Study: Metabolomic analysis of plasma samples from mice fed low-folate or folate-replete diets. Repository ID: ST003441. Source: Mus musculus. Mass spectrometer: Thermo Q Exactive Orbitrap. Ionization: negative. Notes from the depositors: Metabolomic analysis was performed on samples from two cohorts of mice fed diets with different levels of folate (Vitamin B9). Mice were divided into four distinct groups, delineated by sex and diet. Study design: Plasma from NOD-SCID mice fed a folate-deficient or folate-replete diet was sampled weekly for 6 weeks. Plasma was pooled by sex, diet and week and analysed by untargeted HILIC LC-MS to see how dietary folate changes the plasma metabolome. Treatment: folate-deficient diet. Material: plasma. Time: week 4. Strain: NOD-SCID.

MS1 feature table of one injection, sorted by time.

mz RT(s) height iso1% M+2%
80.965 789 2.2e5 - -
420.856 790 3.2e4 - -
260.918 790 2.8e4 - -
380.863 792 5.0e4 - -
279.907 792 2.6e4 - -
239.093 792 2.1e4 - -
320.896 793 8.2e4 - -
210.914 793 2.0e4 - -
358.881 794 9.7e4 27 -
125.900 794 8.8e4 - -
176.930 794 2.8e4 - -
238.128 795 5.7e4 - -
312.012 795 4.5e4 - -
294.180 798 6.7e4 - -
381.204 803 4.3e4 23 -
162.894 803 2.6e4 - -
242.873 804 2.3e4 - -
237.872 805 3.9e4 - -
234.873 805 3.5e4 - -
156.895 805 1.8e4 - -
371.067 805 1.8e4 - -
240.871 806 6.4e4 - -
238.871 806 4.1e4 - -
386.034 806 3.3e4 - -
93.001 806 2.4e4 - -
239.872 806 2.2e4 - -
159.894 806 1.8e4 - -
236.871 807 2.0e4 - -
389.038 807 1.9e4 - -
96.978 812 1.1e5 - -
115.077 814 1.8e5 - -
203.089 815 5.1e4 - -
291.056 818 6.3e4 - -
243.082 818 2.7e4 - -
96.009 820 4.6e4 - -
265.058 820 3.8e4 - -
181.060 820 2.8e4 - -
251.063 820 2.6e4 - -
269.073 820 2.6e4 - -
141.067 820 2.1e4 - -
97.041 820 1.9e4 - -
219.067 821 3.2e4 - -
427.009 821 2.1e4 - -
285.039 822 2.9e4 - -
307.030 822 2.4e4 - -
351.011 822 2.3e4 - -
334.143 822 2.3e4 - -
313.186 823 2.2e5 15 -
185.091 823 1.1e5 - -
94.993 823 6.7e4 - -
357.028 825 3.6e4 - -
321.201 825 3.3e4 - -
328.156 825 2.7e4 - -
397.020 825 1.9e4 - -
153.113 826 7.1e4 - -
309.054 826 2.6e4 - -
229.081 826 2.5e4 - -
319.064 827 5.8e4 - -
125.900 828 3.3e4 - -
356.187 831 2.0e4 - -
219.187 832 1.8e4 - -
377.984 833 1.8e4 - -
125.900 839 5.2e4 - -
125.900 843 4.1e4 - -
384.193 847 5.0e4 - -
341.193 847 4.2e4 - -
221.155 848 4.5e4 - -
229.063 848 3.7e4 - -
391.181 848 3.5e4 - -
455.016 849 2.3e4 - -
235.079 850 1.6e5 - -
369.199 850 1.5e5 12 -
174.102 850 3.9e4 - -
279.069 850 3.8e4 - -
293.064 850 3.6e4 - -
213.085 850 2.8e4 - -
251.053 850 2.1e4 - -
194.034 850 1.9e4 - -
384.131 850 1.8e4 - -
96.978 851 1.3e5 - -
301.051 851 9.7e4 - -
379.207 851 4.4e4 - -
211.061 851 3.7e4 - -
317.025 851 3.0e4 - -
235.122 853 3.3e4 - -
123.947 853 1.9e4 - -
138.094 854 1.3e5 - -
156.078 854 8.3e4 - -
205.095 854 7.5e4 - -
253.077 854 3.5e4 - -
295.034 854 3.0e4 - -
182.110 854 2.3e4 - -
319.050 854 2.0e4 - -
114.936 855 6.8e4 - -
341.044 855 2.2e4 - -
150.002 855 1.9e4 - -
362.149 856 4.1e4 - -
187.071 856 3.6e4 - -
245.088 856 2.8e4 - -
335.027 856 1.8e4 - -
